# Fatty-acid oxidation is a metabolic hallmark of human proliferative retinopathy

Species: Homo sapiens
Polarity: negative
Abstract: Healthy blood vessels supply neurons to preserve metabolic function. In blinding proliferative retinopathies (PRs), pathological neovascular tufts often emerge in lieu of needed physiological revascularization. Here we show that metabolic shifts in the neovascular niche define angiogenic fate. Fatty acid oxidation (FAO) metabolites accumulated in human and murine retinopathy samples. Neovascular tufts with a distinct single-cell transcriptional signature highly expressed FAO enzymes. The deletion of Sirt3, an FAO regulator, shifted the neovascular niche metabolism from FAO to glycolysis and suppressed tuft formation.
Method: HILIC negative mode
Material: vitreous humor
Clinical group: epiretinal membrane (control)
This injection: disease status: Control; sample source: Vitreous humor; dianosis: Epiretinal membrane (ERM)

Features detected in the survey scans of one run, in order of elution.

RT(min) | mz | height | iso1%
1.03 | 129.056 | 1.8e5 | -
1.03 | 263.107 | 1.6e5 | -
1.03 | 153.056 | 1.5e5 | -
1.04 | 271.085 | 1.3e6 | -
1.04 | 127.001 | 8.0e5 | -
1.04 | 99.006 | 4.3e5 | -
1.04 | 407.281 | 3.8e5 | 23
1.04 | 329.161 | 3.7e5 | 23
1.04 | 192.070 | 3.1e5 | -
1.04 | 97.066 | 2.9e5 | -
1.04 | 225.080 | 2.6e5 | -
1.04 | 315.145 | 2.5e5 | 14
1.04 | 253.108 | 2.3e5 | -
1.04 | 387.203 | 2.1e5 | -
1.04 | 262.231 | 2.0e5 | -
1.04 | 167.072 | 1.8e5 | -
1.04 | 508.318 | 1.8e5 | -
1.04 | 338.245 | 1.7e5 | -
1.04 | 270.135 | 1.7e5 | -
1.04 | 267.124 | 1.7e5 | -
1.04 | 257.139 | 1.6e5 | -
1.04 | 229.108 | 1.5e5 | -
1.04 | 313.166 | 1.5e5 | -
1.04 | 332.546 | 1.5e5 | -
1.04 | 476.291 | 1.4e5 | -
1.04 | 514.325 | 1.1e6 | 28
1.04 | 99.045 | 7.4e5 | -
1.04 | 433.297 | 6.3e5 | 27
1.04 | 194.057 | 5.5e5 | -
1.04 | 217.003 | 5.1e5 | -
1.04 | 241.108 | 3.1e5 | -
1.04 | 301.130 | 2.1e5 | -
1.04 | 331.177 | 2.1e5 | -
1.04 | 259.155 | 1.8e5 | -
1.04 | 225.114 | 1.8e5 | -
1.04 | 343.177 | 1.6e5 | -
1.04 | 449.292 | 1.5e5 | -
1.04 | 141.011 | 1.4e5 | -
1.04 | 415.234 | 1.4e5 | -
1.04 | 358.187 | 1.4e5 | -
1.05 | 511.329 | 3.0e5 | -
1.05 | 497.335 | 2.2e5 | 18
1.05 | 201.026 | 2.0e5 | -
1.05 | 127.040 | 2.7e5 | -
1.05 | 365.223 | 1.5e5 | -
1.05 | 271.119 | 5.2e5 | -
1.05 | 225.149 | 1.7e5 | -
1.05 | 71.014 | 1.4e5 | -
1.06 | 525.344 | 1.8e5 | -
1.06 | 109.066 | 1.3e5 | -
1.06 | 206.140 | 5.1e5 | -
1.06 | 115.040 | 3.2e5 | -
1.06 | 220.065 | 2.7e5 | -
1.06 | 213.113 | 1.4e5 | -
1.06 | 314.161 | 1.4e5 | -
1.07 | 416.270 | 4.2e5 | -
1.07 | 194.053 | 3.7e5 | -
1.07 | 111.045 | 2.6e5 | -
1.07 | 139.077 | 2.4e5 | -
1.07 | 331.140 | 2.3e5 | -
1.07 | 178.044 | 1.8e5 | -
1.07 | 153.092 | 1.7e5 | -
1.07 | 197.082 | 1.4e5 | -
1.07 | 269.103 | 1.3e5 | -
1.07 | 266.161 | 9.7e5 | -
1.07 | 473.219 | 6.1e5 | -
1.07 | 239.092 | 2.7e5 | -
1.07 | 345.156 | 2.5e5 | -
1.07 | 112.986 | 2.1e5 | -
1.07 | 313.130 | 1.9e5 | -
1.07 | 252.145 | 1.9e5 | -
1.07 | 255.124 | 1.8e5 | -
1.07 | 143.108 | 1.8e5 | -
1.07 | 143.071 | 1.8e5 | -
1.07 | 151.077 | 1.7e5 | -
1.07 | 371.172 | 1.3e5 | -
1.08 | 201.077 | 6.0e5 | -
1.08 | 155.072 | 5.1e5 | -
1.08 | 266.107 | 2.6e5 | -
1.08 | 494.302 | 2.6e5 | -
1.08 | 357.192 | 1.8e5 | -
1.08 | 347.172 | 1.6e5 | -
1.08 | 301.166 | 1.5e5 | -
1.08 | 207.060 | 1.3e5 | -
1.08 | 211.065 | 3.7e5 | -
1.08 | 390.255 | 2.4e5 | -
1.08 | 317.125 | 1.9e5 | -
1.09 | 76.970 | 1.7e6 | -
1.09 | 271.166 | 1.1e6 | 20
1.09 | 257.103 | 3.4e5 | -
1.09 | 291.102 | 2.1e5 | -
1.09 | 474.222 | 2.1e5 | -
1.09 | 181.010 | 1.6e5 | -
1.09 | 227.167 | 1.6e5 | -
1.09 | 145.051 | 1.3e5 | -
1.09 | 87.009 | 4.2e5 | -
1.09 | 199.171 | 2.6e5 | -
1.09 | 97.029 | 1.8e5 | -
1.09 | 309.171 | 1.8e5 | -
1.09 | 210.114 | 1.4e5 | -
1.09 | 263.135 | 1.4e5 | -
1.09 | 223.020 | 2.1e5 | -
1.09 | 157.051 | 1.6e5 | -
1.09 | 96.009 | 1.4e5 | -
1.10 | 127.001 | 7.6e5 | -
1.10 | 389.182 | 1.4e5 | -
1.10 | 485.313 | 1.6e5 | -
1.11 | 287.114 | 3.5e5 | -
1.11 | 211.084 | 2.9e5 | -
1.11 | 289.130 | 2.0e5 | -
1.11 | 246.995 | 2.0e5 | -
1.11 | 327.145 | 1.7e5 | -
1.11 | 247.170 | 6.5e5 | 20
1.11 | 175.037 | 3.4e5 | -
1.11 | 273.134 | 2.4e5 | -
1.11 | 343.140 | 1.6e5 | -
1.11 | 333.192 | 1.5e5 | -
1.11 | 141.056 | 1.4e5 | -
1.11 | 493.318 | 1.3e5 | -
1.12 | 215.093 | 2.2e5 | -
1.12 | 171.139 | 2.1e5 | -
1.12 | 349.187 | 1.4e5 | -
1.12 | 139.040 | 1.4e5 | -
1.12 | 259.119 | 1.3e5 | -
1.12 | 175.036 | 3.9e5 | -
1.12 | 130.087 | 2.1e5 | -
1.12 | 143.035 | 2.0e5 | -
1.12 | 289.166 | 1.6e5 | -
1.12 | 231.088 | 1.5e5 | -
1.12 | 275.150 | 4.7e5 | -
1.12 | 105.019 | 2.6e5 | -
1.12 | 137.061 | 2.3e5 | -
1.12 | 159.066 | 1.9e5 | -
1.12 | 227.093 | 1.4e5 | -
1.12 | 233.103 | 1.4e5 | -
1.12 | 243.087 | 1.4e5 | -
1.13 | 333.156 | 2.0e5 | -
1.13 | 405.250 | 1.6e5 | -
1.13 | 291.145 | 1.6e5 | -
1.13 | 514.303 | 1.4e5 | -
1.13 | 217.108 | 4.9e5 | -
1.13 | 261.138 | 3.2e5 | -
1.14 | 123.012 | 1.5e6 | -
1.16 | 76.970 | 1.7e6 | -
1.16 | 175.036 | 3.2e5 | -
1.16 | 71.014 | 1.8e5 | -
1.17 | 130.944 | 7.1e5 | -
1.17 | 112.052 | 1.5e6 | -
1.17 | 151.059 | 3.5e5 | -
1.17 | 115.004 | 1.7e5 | -
1.18 | 175.061 | 2.1e5 | -
1.19 | 155.002 | 5.3e5 | -
1.19 | 148.041 | 1.6e5 | -
1.20 | 151.051 | 7.0e5 | 10
1.20 | 453.157 | 4.7e5 | -
1.20 | 100.934 | 1.6e6 | -
1.20 | 174.955 | 7.2e5 | -
1.20 | 146.966 | 4.1e5 | -
1.20 | 208.935 | 1.8e5 | -
1.21 | 129.019 | 6.4e5 | -
1.22 | 276.943 | 1.4e5 | -
1.22 | 173.958 | 1.0e6 | -
1.22 | 130.064 | 7.1e5 | -
1.22 | 232.979 | 3.4e5 | -
1.22 | 141.001 | 1.8e5 | -
1.23 | 232.925 | 8.5e5 | -
1.23 | 175.036 | 3.4e5 | -
1.23 | 115.004 | 2.0e5 | -
1.23 | 260.956 | 2.0e5 | -
1.23 | 233.924 | 1.6e5 | -
1.24 | 197.068 | 2.3e5 | -
1.24 | 254.020 | 1.4e5 | -
1.24 | 115.004 | 2.5e5 | -
1.24 | 454.161 | 1.3e5 | -
1.24 | 119.017 | 1.1e6 | -
1.24 | 71.014 | 1.9e5 | -
1.24 | 221.085 | 1.8e5 | -
1.25 | 100.934 | 1.6e6 | -
1.26 | 129.019 | 8.3e5 | -
1.26 | 110.993 | 3.9e5 | -
1.26 | 130.064 | 8.0e5 | -
1.26 | 109.996 | 5.6e5 | -
1.26 | 99.009 | 3.5e5 | -
1.26 | 249.038 | 3.1e5 | -
1.26 | 95.980 | 2.4e5 | -
1.26 | 78.967 | 1.6e5 | -
1.26 | 83.014 | 1.4e5 | -
1.27 | 100.934 | 1.6e6 | -
1.27 | 145.014 | 1.2e6 | 6
1.27 | 115.921 | 2.8e5 | -
1.27 | 115.004 | 2.7e5 | -
1.27 | 397.136 | 1.5e5 | -
1.27 | 173.009 | 2.2e5 | -
1.28 | 128.055 | 6.6e5 | -
1.28 | 71.014 | 2.0e5 | -
1.28 | 101.934 | 2.3e5 | -
1.28 | 312.988 | 1.7e5 | -
1.29 | 119.017 | 1.2e6 | 5
1.29 | 175.037 | 3.7e5 | -
1.29 | 96.977 | 1.4e5 | -
